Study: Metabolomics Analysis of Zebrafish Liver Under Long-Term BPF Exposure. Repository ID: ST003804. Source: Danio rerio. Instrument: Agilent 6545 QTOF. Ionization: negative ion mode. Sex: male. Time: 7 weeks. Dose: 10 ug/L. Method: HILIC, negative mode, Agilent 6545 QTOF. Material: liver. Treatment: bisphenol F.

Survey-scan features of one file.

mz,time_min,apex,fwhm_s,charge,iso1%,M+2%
119.0,0.34,1.1e4,9,-,-,-
101.0,0.62,3.3e2,13,-,-,-
97.0,0.65,4.9e2,21,-,-,-
208.9,0.68,6.1e2,14,-,-,-
272.9,0.68,4.9e2,14,-,-,-
258.9,0.72,4.7e2,14,-,-,-
171.0,0.73,5.2e2,15,-,-,-
104.0,0.75,8.5e2,20,-,-,-
173.0,0.77,2.0e3,14,-,-,-
143.1,0.77,5.4e2,10,-,-,-
116.9,0.78,1.4e3,17,-,-,-
154.9,0.78,3.4e2,12,-,-,-
336.9,0.80,6.9e2,14,-,-,-
169.1,0.82,7.1e2,16,-,-,-
249.0,0.83,5.3e4,27,-,-,-
83.0,0.83,7.2e2,17,-,-,-
101.1,0.83,4.2e2,24,-,-,-
143.1,0.87,6.6e2,15,-,-,-
509.3,0.88,3.5e4,5,1,22,5
507.3,0.88,5.6e2,6,-,-,-
865.5,0.90,6.2e4,5,1,43,13
489.3,0.90,2.3e3,6,1,24,-
747.5,0.90,1.3e3,6,1,49,-
773.5,0.90,1.0e3,5,1,55,-
337.2,0.90,9.7e2,6,-,-,-
775.6,0.90,6.0e2,7,-,-,-
309.2,0.90,5.6e2,7,-,-,-
771.5,0.90,4.4e2,5,-,-,-
311.2,0.92,3.4e4,6,1,12,3
325.2,0.92,2.8e4,7,1,16,4
339.2,0.92,1.6e4,7,1,18,4
297.2,0.92,9.3e3,6,1,16,-
473.3,0.92,7.5e3,7,1,25,5
321.2,0.92,4.8e3,7,1,13,-
265.1,0.92,2.3e3,8,1,18,-
590.4,0.92,9.1e2,6,-,-,-
535.3,0.92,7.0e2,7,-,-,-
777.6,0.92,4.8e2,12,-,-,-
279.2,0.92,4.0e2,6,-,-,-
315.1,0.93,1.1e3,7,-,-,-
719.5,0.93,1.1e3,5,1,41,-
362.2,0.93,5.8e2,6,-,-,-
373.2,0.93,3.7e2,4,-,-,-
283.3,0.95,1.9e5,3,1,13,1
327.2,0.95,6.9e4,6,1,18,6
834.5,0.95,3.7e4,5,1,39,14
605.4,0.95,5.4e3,6,1,32,-
909.6,0.95,2.6e3,6,1,47,-
911.6,0.95,2.1e3,5,-,-,-
229.1,0.95,1.9e3,6,-,-,-
309.3,0.95,1.5e3,6,-,-,-
311.3,0.95,1.2e3,7,-,-,-
820.5,0.95,1.1e3,6,-,-,-
860.5,0.95,9.9e2,6,1,61,-
862.6,0.95,9.0e2,6,1,65,-
269.2,0.95,8.8e2,6,-,-,-
349.3,0.95,8.4e2,5,-,-,-
337.3,0.95,7.6e2,4,-,-,-
307.3,0.95,5.5e2,6,-,-,-
848.5,0.95,5.4e2,7,1,72,-
869.5,0.95,5.3e2,9,-,-,-
255.2,0.97,3.4e5,5,1,12,1
885.6,0.97,5.1e4,5,1,34,7
883.5,0.97,4.7e4,6,1,37,-
281.3,0.97,3.0e4,6,1,16,-
806.5,0.97,1.9e4,6,1,37,17
279.2,0.97,1.8e4,7,1,15,-
881.5,0.97,9.5e3,6,1,43,-
301.2,0.97,8.0e3,6,1,20,-
857.5,0.97,4.8e3,6,1,49,18
303.2,0.97,3.8e3,7,1,21,13
855.5,0.97,2.6e3,6,1,51,-
907.5,0.97,1.7e3,6,1,49,-
832.5,0.97,1.6e3,6,1,61,-
305.2,0.97,1.3e3,8,-,-,-
250.0,0.97,8.8e2,26,-,-,-
277.2,0.97,8.3e2,8,-,-,-
879.5,0.97,6.4e2,9,-,-,-
871.6,0.97,6.3e2,12,1,59,-
905.5,0.97,5.2e2,4,-,-,-
241.2,0.97,4.9e2,8,-,-,-
897.6,0.97,4.5e2,10,-,-,-
621.4,0.97,4.2e2,4,-,-,-
271.2,0.97,3.9e2,7,-,-,-
267.2,0.97,3.8e2,6,-,-,-
654.3,0.98,2.4e3,6,1,29,-
227.2,0.98,2.3e3,7,1,16,-
253.2,0.98,1.3e3,7,-,-,-
297.2,0.98,8.6e2,7,-,-,-
299.3,0.98,7.0e2,7,-,-,-
269.1,0.98,7.0e2,9,-,-,-
555.3,0.98,6.5e2,6,-,-,-
513.3,0.98,5.0e2,5,-,-,-
125.9,0.98,4.0e2,8,-,-,-
293.2,1.00,3.9e4,6,1,14,2
312.3,1.00,2.3e3,7,-,-,-
591.4,1.00,6.0e2,9,-,-,-
236.1,1.00,5.6e2,5,-,-,-
221.2,1.00,4.6e2,9,-,-,-
429.4,1.02,1.6e4,6,1,26,4
515.3,1.02,6.6e3,7,1,27,8
697.3,1.02,3.0e3,6,1,31,-
309.2,1.02,1.6e3,6,1,21,-
248.1,1.02,1.2e3,7,-,-,-
199.2,1.02,9.4e2,8,-,-,-
607.4,1.02,8.7e2,8,-,-,-
535.5,1.02,4.7e2,4,-,-,-
762.5,1.03,3.7e4,7,1,36,20
790.5,1.03,1.6e4,6,1,33,13
336.3,1.03,6.7e3,6,1,20,-
788.5,1.03,4.5e3,7,1,36,-
736.5,1.03,2.8e3,7,1,43,-
786.5,1.03,2.6e3,7,1,46,-
746.5,1.03,2.1e3,7,-,-,-
766.5,1.03,1.9e3,7,1,39,-
738.5,1.03,1.6e3,7,1,41,23
776.5,1.03,9.2e2,8,-,-,-
536.5,1.03,7.9e2,6,-,-,-
346.1,1.03,5.3e2,7,-,-,-
772.5,1.03,4.4e2,7,-,-,-
938.5,1.05,1.9e3,7,1,65,-
816.5,1.05,1.2e3,10,1,46,-
239.1,1.05,1.1e3,9,-,-,-
878.6,1.05,6.7e2,7,-,-,-
253.2,1.05,4.6e2,9,-,-,-
223.0,1.05,3.3e2,5,-,-,-
892.6,1.07,1.2e4,7,1,43,-
890.5,1.07,6.3e3,8,1,45,-
894.6,1.07,4.9e3,7,1,38,15
960.6,1.07,2.7e3,7,1,51,16
880.6,1.07,1.9e3,8,1,51,-
912.5,1.07,1.4e3,8,1,20,-
848.6,1.07,1.2e3,8,1,39,-
932.6,1.07,8.7e2,8,1,56,-
75.0,1.07,8.2e2,43,-,-,-
913.5,1.07,8.2e2,8,1,67,-
183.0,1.07,8.1e2,10,-,-,-
934.6,1.07,8.1e2,8,1,50,-
920.6,1.07,7.9e2,8,1,65,-
914.5,1.07,7.3e2,8,1,45,-
874.6,1.07,5.9e2,5,-,-,-
834.6,1.07,5.0e2,7,-,-,-
912.6,1.07,5.0e2,6,1,55,-
836.6,1.07,3.7e2,4,-,-,-
866.6,1.08,1.5e5,7,1,41,12
820.6,1.08,2.9e4,7,1,34,6
840.5,1.08,1.6e4,7,1,35,-
818.5,1.08,1.3e4,8,1,39,-
171.1,1.08,9.2e3,7,1,9,-
157.1,1.08,8.5e3,5,1,8,-
850.6,1.08,7.6e3,7,1,42,-
842.5,1.08,5.1e3,7,1,34,-
852.6,1.08,3.9e3,8,1,41,15
844.6,1.08,3.0e3,7,1,35,-
864.5,1.08,2.2e3,8,1,47,-
846.6,1.08,2.0e3,7,1,39,-
804.6,1.08,1.9e3,9,1,42,22
824.5,1.08,1.3e3,8,1,45,-
802.6,1.08,9.6e2,9,1,45,-
876.6,1.08,9.5e2,8,1,54,-
826.6,1.08,6.5e2,9,-,-,-
832.6,1.08,3.5e2,4,-,-,-
794.5,1.10,9.0e2,8,1,40,-
87.0,1.10,5.6e2,74,-,-,-
828.6,1.10,4.2e2,5,-,-,-
143.1,1.11,1.6e3,4,-,-,-
114.9,1.11,1.5e3,14,-,-,-
165.0,1.11,1.1e3,7,-,-,-
531.3,1.13,1.4e5,8,1,19,4
529.3,1.13,1.1e3,10,1,36,-
113.0,1.15,1.6e4,4,-,-,-
69.0,1.15,2.2e3,4,-,-,-
498.3,1.15,1.7e3,8,1,30,-
155.1,1.15,4.6e2,8,-,-,-
381.2,1.15,4.0e2,11,-,-,-
873.7,1.16,4.9e2,9,-,-,-
123.9,1.18,6.1e2,25,-,-,-
763.6,1.20,7.1e3,7,1,38,10
178.0,1.20,1.4e3,6,-,-,-
185.0,1.20,9.6e2,10,-,-,-
129.1,1.21,7.7e2,6,-,-,-
568.3,1.21,6.4e2,6,-,-,-
735.5,1.21,3.9e2,4,-,-,-
801.6,1.21,3.8e2,5,-,-,-
264.1,1.21,3.5e2,7,-,-,-
619.3,1.23,1.8e3,6,1,27,-
129.1,1.23,1.3e3,7,-,-,-
643.3,1.23,6.6e2,5,-,-,-
262.1,1.23,4.5e2,4,-,-,-
480.3,1.25,8.5e3,5,1,19,-
628.3,1.25,7.2e3,4,1,27,13
524.3,1.25,4.9e3,6,1,29,-
599.3,1.25,2.5e3,5,1,24,-
650.4,1.25,1.6e3,5,-,-,-
597.3,1.25,8.7e2,4,-,-,-
610.4,1.25,8.6e2,4,-,-,-
352.3,1.25,8.5e2,10,-,-,-
617.3,1.25,8.4e2,5,-,-,-
290.1,1.25,3.2e2,4,-,-,-
582.3,1.26,1.0e4,4,1,23,-
452.3,1.26,7.4e3,5,-,-,-
584.4,1.26,5.8e3,4,1,25,-
580.3,1.26,4.4e3,4,-,-,-
115.1,1.26,1.9e3,4,-,-,-
570.3,1.26,1.6e3,4,-,-,-
478.3,1.26,1.5e3,4,-,-,-
237.1,1.26,1.1e3,13,-,-,-
547.3,1.26,7.8e2,5,-,-,-
556.3,1.28,1.0e5,4,1,18,2
242.1,1.28,5.3e4,5,1,8,3
91.0,1.28,1.6e4,43,1,6,3
514.3,1.28,8.5e3,4,-,-,-
540.3,1.28,5.5e3,4,-,-,-
103.0,1.28,4.4e3,4,-,-,-
409.2,1.28,2.4e3,5,-,-,-
134.0,1.28,1.7e3,3,-,-,-
213.1,1.28,9.4e2,4,-,-,-
101.1,1.28,8.9e2,5,-,-,-
238.1,1.28,5.8e2,12,-,-,-
228.0,1.30,7.3e2,5,-,-,-
173.0,1.31,1.1e3,4,-,-,-
89.0,1.31,8.1e2,6,-,-,-
125.9,1.31,4.8e2,21,-,-,-
84.0,1.33,1.5e3,18,-,-,-
169.1,1.33,1.3e3,12,-,-,-
184.1,1.33,5.9e2,11,-,-,-
140.1,1.33,5.1e2,8,-,-,-
173.0,1.33,4.2e2,7,-,-,-
147.0,1.33,3.5e2,4,-,-,-
214.0,1.35,5.8e2,17,-,-,-
215.1,1.35,5.0e2,8,-,-,-
343.1,1.35,4.6e2,8,-,-,-
173.0,1.36,3.1e3,12,1,11,-
705.3,1.36,8.7e2,11,1,46,-
229.1,1.36,3.4e2,6,-,-,-
208.9,1.38,6.3e2,16,-,-,-
339.2,1.38,6.3e2,25,-,-,-
560.9,1.38,4.1e2,22,-,-,-
210.9,1.38,3.8e2,9,-,-,-
154.9,1.41,5.7e2,12,-,-,-
232.9,1.41,5.0e2,8,-,-,-
485.1,1.41,4.3e2,12,-,-,-
96.0,1.43,5.4e2,42,-,-,-
336.9,1.50,3.5e2,10,-,-,-
272.9,1.51,4.5e2,17,-,-,-
194.9,1.55,1.6e3,30,1,19,-
75.0,1.56,4.2e2,11,-,-,-
92.0,1.56,3.3e2,9,-,-,-
416.0,1.58,8.1e2,10,-,-,-
157.1,1.58,5.3e2,35,-,-,-
143.1,1.60,5.6e2,34,-,-,-
339.9,1.63,1.4e3,92,-,-,-
337.9,1.66,3.6e3,120,-,-,-
203.9,1.68,4.0e2,10,-,-,-
198.0,1.68,3.5e2,8,-,-,-
866.5,1.70,1.9e3,12,1,48,24
820.6,1.70,1.1e3,12,1,52,-
101.0,1.70,1.0e3,7,-,-,-
762.5,1.70,7.4e2,12,1,53,-
199.0,1.70,6.9e2,12,-,-,-
213.1,1.70,6.8e2,10,-,-,-
136.0,1.71,7.6e2,11,-,-,-
790.5,1.71,5.6e2,11,-,-,-
150.0,1.71,4.4e2,50,-,-,-
238.1,1.71,3.9e2,16,-,-,-
265.1,1.71,3.4e2,11,-,-,-
114.9,1.73,4.8e3,12,-,-,-
531.3,1.73,2.1e3,10,1,31,-
167.1,1.73,5.5e2,10,-,-,-
256.1,1.73,5.5e2,17,-,-,-
818.5,1.73,4.8e2,11,-,-,-
885.5,1.73,4.8e2,10,-,-,-
883.5,1.73,3.5e2,7,-,-,-
242.0,1.74,1.8e4,15,1,12,4
325.2,1.74,1.1e3,30,-,-,-
258.9,1.74,7.9e2,12,-,-,-
381.2,1.74,3.4e2,10,-,-,-
249.0,1.76,1.2e5,19,1,1,-
116.9,1.76,3.2e3,15,1,12,-
297.2,1.76,7.6e2,17,-,-,-
834.5,1.76,4.8e2,11,-,-,-
166.1,1.78,9.0e3,13,-,-,-
183.0,1.78,1.4e3,17,-,-,-
101.0,1.78,8.7e2,8,-,-,-
136.0,1.78,6.8e2,9,-,-,-
113.0,1.79,2.1e3,13,-,-,-
311.2,1.79,1.6e3,15,-,-,-
228.0,1.79,1.4e3,6,-,-,-
97.0,1.79,9.1e2,11,-,-,-
763.6,1.79,8.4e2,8,1,48,-
293.2,1.79,7.6e2,17,-,-,-
966.0,1.79,3.4e2,21,-,-,-
125.0,1.79,3.3e2,4,-,-,-
237.1,1.81,2.8e3,8,1,20,15
582.3,1.81,1.5e3,4,-,-,-
497.2,1.81,8.6e2,4,-,-,-
248.1,1.81,7.4e2,4,-,-,-
241.1,1.81,6.3e2,4,-,-,-
556.3,1.83,5.6e4,4,1,19,-
480.3,1.83,7.7e3,3,-,-,-
619.3,1.83,4.5e3,4,-,-,-
524.3,1.83,3.9e3,4,1,27,-
540.3,1.83,3.6e3,4,-,-,-
547.3,1.83,3.1e3,3,-,-,-
451.3,1.83,1.6e3,4,-,-,-
584.4,1.83,1.4e3,4,-,-,-
628.3,1.83,1.3e3,3,-,-,-
514.3,1.84,3.6e4,4,1,20,5
452.3,1.84,8.9e3,4,1,20,-
121.0,1.84,6.8e3,3,-,-,-
599.3,1.84,6.1e3,4,1,31,-
121.0,1.84,2.7e3,5,-,-,-
117.1,1.84,2.5e3,3,-,-,-
101.1,1.84,2.3e3,4,-,-,-
617.3,1.84,1.7e3,4,-,-,-
129.0,1.84,1.6e3,3,-,-,-
581.2,1.84,1.4e3,4,-,-,-
99.0,1.84,3.7e2,6,-,-,-
91.0,1.86,1.4e4,108,-,-,-
134.0,1.86,9.8e3,5,1,6,-
144.0,1.86,3.2e3,4,-,-,-
283.3,1.86,1.3e3,120,-,-,-
709.3,1.86,1.2e3,4,-,-,-
81.0,1.86,1.1e3,5,-,-,-
75.0,1.86,9.8e2,8,-,-,-
115.1,1.86,7.8e2,13,-,-,-
280.1,1.88,1.1e3,7,-,-,-
165.0,1.88,4.7e2,9,-,-,-
465.3,1.89,4.8e2,4,-,-,-
89.0,1.89,4.4e2,32,-,-,-
143.0,1.89,3.6e2,23,-,-,-
234.1,1.94,5.3e3,7,1,11,-
408.0,1.94,7.7e2,7,-,-,-
145.0,1.96,6.1e3,7,-,-,-
231.6,1.96,2.0e3,7,-,-,-
232.1,1.96,4.3e2,5,-,-,-
127.0,1.98,7.7e2,7,-,-,-
87.0,1.99,9.1e2,13,-,-,-
498.3,2.01,6.6e2,8,-,-,-
539.3,2.04,5.3e2,9,-,-,-
111.0,2.06,1.2e3,9,-,-,-
85.0,2.06,6.8e2,14,-,-,-
224.5,2.06,3.4e2,5,-,-,-
83.0,2.08,2.0e3,10,-,-,-
96.0,2.08,7.0e2,130,-,-,-
258.9,2.09,4.4e2,124,-,-,-
137.0,2.09,3.7e2,5,-,-,-
77.0,2.13,8.3e2,132,-,-,-
210.0,2.13,7.3e2,10,-,-,-
103.0,2.14,1.8e3,13,-,-,-
537.2,2.14,5.7e2,13,-,-,-
101.0,2.14,3.9e2,31,-,-,-
200.0,2.16,6.2e2,8,-,-,-
173.0,2.18,2.1e3,31,-,-,-
185.0,2.18,4.0e2,11,-,-,-
111.0,2.19,9.3e2,7,-,-,-
123.9,2.19,4.4e2,26,-,-,-
208.9,2.21,5.9e2,32,-,-,-
169.1,2.24,6.6e2,31,-,-,-
143.1,2.26,5.4e2,34,-,-,-
154.9,2.28,4.6e2,28,-,-,-
166.1,2.29,2.9e3,33,-,-,-
336.9,2.29,6.0e2,43,-,-,-
195.0,2.33,7.6e2,10,-,-,-
627.4,2.36,5.4e2,16,-,-,-
357.1,2.37,1.8e3,8,1,18,-
258.0,2.37,1.6e3,8,-,-,-
220.1,2.37,4.4e2,11,-,-,-
115.1,2.39,6.3e2,19,-,-,-
101.0,2.44,4.6e2,40,-,-,-
143.1,2.46,4.8e2,5,-,-,-
236.0,2.47,1.3e3,13,-,-,-
147.0,2.49,6.4e2,7,-,-,-
256.2,2.49,3.5e2,15,-,-,-
273.1,2.51,5.1e2,10,-,-,-
339.9,2.51,3.4e2,4,-,-,-
123.9,2.52,3.6e2,17,-,-,-
143.1,2.61,5.1e2,10,-,-,-
221.0,2.64,1.4e3,16,-,-,-
150.0,2.66,3.5e2,30,-,-,-
117.0,2.67,1.3e3,14,-,-,-
143.1,2.67,5.9e2,7,-,-,-
157.1,2.67,5.8e2,46,-,-,-
89.0,2.69,8.1e2,16,-,-,-
166.0,2.71,3.9e3,15,-,-,-
115.1,2.71,6.3e2,15,-,-,-
263.0,2.74,1.0e3,15,-,-,-
448.0,2.74,3.9e2,12,-,-,-
134.0,2.76,5.5e3,13,1,7,-
143.1,2.77,5.4e2,6,-,-,-
312.1,2.77,4.0e2,13,-,-,-
266.1,2.81,8.4e2,11,-,-,-
256.2,2.81,3.5e2,22,-,-,-
87.0,2.89,5.9e2,59,-,-,-
210.0,2.91,1.5e3,17,-,-,-
196.0,2.91,1.2e3,17,-,-,-
91.0,2.91,7.0e2,10,-,-,-
143.1,2.92,5.6e2,13,-,-,-
272.9,2.92,4.7e2,119,-,-,-
101.1,2.92,4.5e2,83,-,-,-
